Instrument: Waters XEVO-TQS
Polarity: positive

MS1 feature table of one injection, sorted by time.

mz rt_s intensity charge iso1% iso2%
161.841 469 1.1e7 - - -
578.260 472 1.9e7 - - -
117.985 472 1.8e7 - - -
489.861 472 1.6e7 - - -
577.876 472 1.6e7 - - -
446.205 472 1.3e7 - - -
117.921 472 1.3e7 - - -
445.821 472 1.3e7 - - -
577.748 472 1.2e7 - - -
666.464 472 1.2e7 - - -
750.698 472 1.2e7 - - -
161.905 472 1.2e7 - - -
754.218 476 1.1e7 - - -
489.669 476 1.1e7 - - -
490.565 476 1.0e7 - - -
144.683 479 2.6e7 - - -
144.619 479 2.4e7 - - -
145.259 479 2.4e7 - - -
240.522 479 1.6e7 - - -
235.848 479 1.6e7 - - -
233.864 479 1.4e7 - - -
233.736 479 1.4e7 - - -
235.976 479 1.4e7 - - -
235.784 479 1.3e7 - - -
235.720 479 1.3e7 - - -
233.672 479 1.2e7 - - -
489.733 479 1.2e7 - - -
233.992 479 1.2e7 - - -
234.056 479 1.1e7 - - -
233.928 482 1.3e7 - - -
324.833 482 1.1e7 - - -
490.053 485 1.9e7 - - -
235.912 485 1.3e7 - - -
402.035 485 1.2e7 - - -
489.989 488 1.7e7 - - -
666.336 488 1.4e7 - - -
578.516 488 1.3e7 - - -
533.709 488 1.2e7 - - -
621.658 488 1.1e7 - - -
150.060 491 2.2e7 - - -
150.317 491 2.0e7 - - -
534.349 491 1.8e7 - - -
149.740 491 1.8e7 - - -
150.381 491 1.7e7 - - -
534.477 491 1.5e7 - - -
666.272 491 1.5e7 - - -
709.925 491 1.4e7 - - -
710.310 491 1.4e7 - - -
760.363 491 1.0e7 - - -
162.033 491 9.8e6 - - -
798.063 491 9.8e6 - - -
709.733 491 9.5e6 - - -
750.634 491 8.2e6 - - -
149.996 495 2.6e7 - - -
150.189 495 2.6e7 - - -
150.125 495 2.5e7 - - -
149.868 495 2.3e7 - - -
150.253 495 2.2e7 - - -
149.804 495 2.2e7 - - -
622.106 495 1.8e7 - - -
534.221 495 1.8e7 - - -
622.362 495 1.6e7 - - -
578.452 495 1.5e7 - - -
665.952 495 1.4e7 - - -
621.722 495 1.4e7 - - -
149.676 495 1.4e7 - - -
621.786 495 1.4e7 - - -
666.400 495 1.3e7 - - -
710.374 495 1.2e7 - - -
709.862 495 1.2e7 - - -
339.813 495 1.1e7 - - -
490.501 495 1.1e7 - - -
252.429 495 1.1e7 - - -
401.907 495 1.1e7 - - -
161.841 495 1.0e7 - - -
402.419 495 9.7e6 - - -
750.954 495 9.6e6 - - -
709.669 495 8.1e6 - - -
149.932 498 2.2e7 - - -
578.132 498 1.9e7 - - -
534.285 498 1.7e7 - - -
578.324 498 1.6e7 - - -
490.373 498 1.6e7 - - -
267.730 498 1.5e7 - - -
489.797 498 1.3e7 - - -
445.885 498 1.3e7 - - -
754.282 498 1.2e7 - - -
445.757 498 1.0e7 - - -
401.843 498 1.0e7 - - -
710.502 498 1.0e7 - - -
578.644 498 9.8e6 - - -
341.349 498 8.9e6 - - -
358.505 498 8.1e6 - - -
710.054 501 1.6e7 - - -
621.850 501 1.5e7 - - -
445.949 501 1.3e7 - - -
710.246 501 1.2e7 - - -
709.798 501 1.1e7 - - -
685.603 501 1.0e7 - - -
343.782 501 8.1e6 - - -
446.141 504 1.5e7 - - -
577.684 504 1.2e7 - - -
446.461 504 9.4e6 - - -
798.511 504 8.5e6 - - -
578.004 507 1.7e7 - - -
577.812 507 1.7e7 - - -
622.298 507 1.7e7 - - -
117.857 507 1.5e7 - - -
621.914 507 1.5e7 - - -
665.824 507 1.3e7 - - -
402.163 507 1.3e7 - - -
666.528 507 1.2e7 - - -
150.445 507 1.1e7 - - -
754.346 507 9.8e6 - - -
401.779 507 9.4e6 - - -
578.196 510 1.9e7 - - -
621.978 510 1.8e7 - - -
446.013 510 1.6e7 - - -
578.388 510 1.5e7 - - -
665.888 510 1.3e7 - - -
710.182 510 1.2e7 - - -
754.090 510 1.2e7 - - -
797.935 514 8.4e6 - - -
118.113 517 2.0e7 - - -
534.157 517 1.8e7 - - -
117.793 517 1.4e7 - - -
666.592 517 1.1e7 - - -
754.410 517 9.5e6 - - -
358.377 517 8.8e6 - - -
446.525 517 8.1e6 - - -
118.049 520 2.0e7 - - -
117.985 520 2.0e7 - - -
118.177 520 1.7e7 - - -
533.965 520 1.7e7 - - -
533.837 520 1.6e7 - - -
490.309 520 1.5e7 - - -
446.269 520 1.4e7 - - -
446.077 520 1.3e7 - - -
445.821 520 1.2e7 - - -
622.682 520 9.7e6 - - -
445.693 520 8.6e6 - - -
751.210 520 8.4e6 - - -
751.146 520 8.3e6 - - -
665.632 520 8.1e6 - - -
118.241 523 1.8e7 - - -
117.921 523 1.6e7 - - -
118.305 523 1.6e7 - - -
709.990 523 1.4e7 - - -
665.760 523 1.2e7 - - -
446.333 523 1.1e7 - - -
622.618 523 1.0e7 - - -
797.999 523 8.9e6 - - -
239.818 523 7.6e6 - - -
666.656 523 7.6e6 - - -
797.871 523 7.6e6 - - -
622.234 526 1.7e7 - - -
490.245 526 1.5e7 - - -
118.369 526 1.2e7 - - -
622.554 526 1.1e7 - - -
665.696 526 9.5e6 - - -
534.605 526 9.1e6 - - -
534.413 529 1.6e7 - - -
490.437 529 1.3e7 - - -
117.729 529 1.2e7 - - -
754.026 529 1.2e7 - - -
753.962 529 1.1e7 - - -
446.397 529 1.0e7 - - -
117.665 529 9.4e6 - - -
578.068 533 1.9e7 - - -
534.029 533 1.8e7 - - -
666.144 533 1.4e7 - - -
578.580 533 1.2e7 - - -
534.093 536 2.0e7 - - -
533.901 536 1.8e7 - - -
622.170 536 1.8e7 - - -
710.118 536 1.4e7 - - -
622.490 536 1.4e7 - - -
534.541 536 1.3e7 - - -
161.713 536 1.0e7 - - -
753.898 536 9.2e6 - - -
540.302 536 8.6e6 - - -
533.773 539 1.5e7 - - -
178.998 539 9.7e6 - - -
490.117 542 1.5e7 - - -
489.925 542 1.5e7 - - -
750.826 545 1.1e7 - - -
267.666 548 1.1e7 - - -
270.162 548 1.1e7 - - -
269.714 548 9.8e6 - - -
687.331 558 2.5e7 - - -
687.395 558 2.3e7 - - -
687.459 558 2.1e7 - - -
683.298 558 2.0e7 - - -
687.779 558 1.9e7 - - -
687.843 558 1.7e7 - - -
688.035 558 1.6e7 - - -
687.715 558 1.6e7 - - -
762.219 561 2.6e7 - - -
798.767 564 2.6e7 - - -
799.023 564 2.6e7 - - -
799.087 564 2.6e7 - - -
798.895 564 2.6e7 - - -
798.703 564 2.6e7 - - -
798.959 564 2.4e7 - - -
798.575 564 2.4e7 - - -
798.639 564 2.4e7 - - -
762.411 564 2.2e7 - - -
799.151 564 2.2e7 - - -
798.511 564 2.2e7 - - -
799.343 564 2.2e7 - - -
799.215 564 2.1e7 - - -
799.471 564 2.0e7 - - -
799.983 564 2.0e7 - - -
762.347 564 2.0e7 - - -
516.618 564 1.9e7 - - -
799.663 564 1.9e7 - - -
799.791 564 1.8e7 - - -
798.447 564 1.7e7 - - -
800.047 564 1.7e7 - - -
799.279 564 1.6e7 - - -
798.383 564 1.4e7 - - -
516.746 564 1.4e7 - - -
516.682 564 1.3e7 - - -
836.018 571 2.5e7 - - -
835.826 571 2.5e7 - - -
835.954 571 2.4e7 - - -
836.146 571 2.4e7 - - -
836.210 571 2.2e7 - - -
836.274 571 2.2e7 - - -
836.338 571 1.8e7 - - -
836.402 571 1.6e7 - - -
542.670 571 1.5e7 - - -
542.606 574 1.7e7 - - -
541.902 574 1.5e7 - - -
569.939 580 2.3e7 - - -
569.875 580 1.6e7 - - -
570.003 583 2.4e7 - - -
570.771 583 2.3e7 - - -
570.835 583 2.3e7 - - -
571.347 583 1.9e7 - - -
571.091 583 1.8e7 - - -
571.219 583 1.8e7 - - -
570.899 583 1.8e7 - - -
571.539 583 1.8e7 - - -
571.411 583 1.8e7 - - -
571.475 583 1.7e7 - - -
571.283 583 1.6e7 - - -
571.027 583 1.6e7 - - -
570.963 583 1.6e7 - - -
571.603 583 1.6e7 - - -
571.667 583 1.5e7 - - -
571.731 583 1.4e7 - - -
571.155 586 1.6e7 - - -
687.523 596 1.3e7 - - -
537.293 612 2.0e7 - - -
796.335 615 1.5e7 - - -
796.591 615 1.4e7 - - -
613.273 618 1.4e7 - - -
612.569 624 2.0e7 - - -
612.761 624 2.0e7 - - -
537.421 624 1.8e7 - - -
537.869 624 1.5e7 - - -
402.227 631 1.5e7 - - -
537.037 634 2.2e7 - - -
612.505 634 2.2e7 - - -
537.998 634 1.5e7 - - -
537.165 643 2.3e7 - - -
536.717 643 2.2e7 - - -
612.953 643 2.0e7 - - -
612.697 647 2.1e7 - - -
537.613 647 1.6e7 - - -
536.973 650 2.5e7 - - -
612.633 650 2.0e7 - - -
612.889 650 1.9e7 - - -
537.485 650 1.7e7 - - -
613.081 653 2.0e7 - - -
537.357 653 1.7e7 - - -
613.209 653 1.7e7 - - -
613.273 659 1.5e7 - - -
612.825 662 1.9e7 - - -
613.017 662 1.8e7 - - -
536.525 665 2.6e7 - - -
536.909 665 2.4e7 - - -
536.781 665 2.2e7 - - -
537.742 665 1.8e7 - - -
538.126 665 1.6e7 - - -
537.101 669 2.2e7 - - -
536.653 669 2.0e7 - - -
537.805 669 1.9e7 - - -
613.145 669 1.7e7 - - -
537.549 669 1.6e7 - - -
537.934 669 1.6e7 - - -
570.771 669 1.5e7 - - -
536.461 675 2.5e7 - - -
536.845 675 2.4e7 - - -
537.229 675 2.0e7 - - -
536.589 678 2.2e7 - - -
538.061 678 1.7e7 - - -
268.242 684 1.6e7 - - -
487.941 691 1.3e7 - - -
535.437 694 2.0e7 - - -
613.273 694 1.4e7 - - -
402.035 703 1.4e7 - - -
326.561 713 1.5e7 - - -
537.357 713 1.5e7 - - -
402.548 729 1.3e7 - - -
537.613 729 1.1e7 - - -
537.998 732 1.4e7 - - -
267.986 735 1.3e7 - - -
537.357 738 1.2e7 - - -
488.389 741 1.2e7 - - -
488.069 745 1.2e7 - - -
571.283 748 1.2e7 - - -
570.003 751 1.4e7 - - -
240.586 751 1.3e7 - - -
516.746 754 1.3e7 - - -
488.005 760 1.4e7 - - -
326.626 767 1.3e7 - - -
334.820 770 1.2e7 - - -
402.548 773 1.2e7 - - -
268.434 773 1.1e7 - - -
460.672 776 1.4e7 - - -
537.229 776 1.3e7 - - -
305.692 786 1.3e7 - - -
268.498 786 1.1e7 - - -
687.267 789 1.4e7 - - -
488.069 789 1.3e7 - - -
488.261 792 1.3e7 - - -
488.133 792 1.2e7 - - -
760.875 795 1.5e7 - - -
612.825 802 1.2e7 - - -
239.754 805 1.1e7 - - -
488.005 808 1.3e7 - - -
571.411 811 1.2e7 - - -
834.354 814 1.2e7 - - -
268.434 817 1.3e7 - - -
570.835 817 1.2e7 - - -
570.771 817 1.2e7 - - -
325.985 824 1.4e7 - - -
488.197 824 1.2e7 - - -
388.720 830 1.3e7 - - -
488.453 833 1.2e7 - - -
488.389 839 1.1e7 - - -
761.003 843 1.3e7 - - -
325.921 846 1.1e7 - - -
181.111 849 1.1e7 - - -
488.325 849 1.1e7 - - -
834.418 855 1.2e7 - - -
180.983 858 1.1e7 - - -
181.175 862 1.3e7 - - -
268.434 868 1.3e7 - - -
267.986 871 1.2e7 - - -
